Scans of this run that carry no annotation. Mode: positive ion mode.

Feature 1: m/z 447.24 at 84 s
173.128 100%
201.123 36%
247.129 24%

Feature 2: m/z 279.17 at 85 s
120.081 100%
149.023 87%
166.086 8%
185.080 7%
279.169 5%

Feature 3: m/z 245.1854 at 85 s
132.102 100%
245.185 30%
199.180 29%
130.050 11%
227.084 4%
167.107 4%

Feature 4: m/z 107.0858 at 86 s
107.086 100%
105.070 46%
105.045 2%

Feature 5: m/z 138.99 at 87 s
115.970 100%
121.028 11%
111.081 5%

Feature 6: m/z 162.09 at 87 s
138.986 100%
115.970 25%
162.091 21%

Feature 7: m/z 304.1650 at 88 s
188.070 100%
205.097 52%
159.092 12%
130.065 7%
146.060 5%
127.087 5%
144.081 5%
132.081 4%
287.139 4%

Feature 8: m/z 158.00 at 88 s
125.003 100%
106.992 76%
111.969 7%
158.003 4%

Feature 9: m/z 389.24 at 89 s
173.128 100%
189.123 40%
201.123 30%
226.082 4%

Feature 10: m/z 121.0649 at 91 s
103.055 100%
121.065 17%
115.970 15%

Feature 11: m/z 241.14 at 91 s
241.141 100%
194.943 44%
217.959 27%
176.933 4%
223.132 4%
116.966 3%

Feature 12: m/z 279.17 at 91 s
120.081 100%
149.023 98%
166.086 9%
279.168 7%

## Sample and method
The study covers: Homo sapiens, Felis catus
MS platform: qExactive
Extract: 70% methanol swab extract
Method: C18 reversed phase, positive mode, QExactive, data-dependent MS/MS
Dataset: Fermentation Festival Samples GNPS
Tags: Fermentation
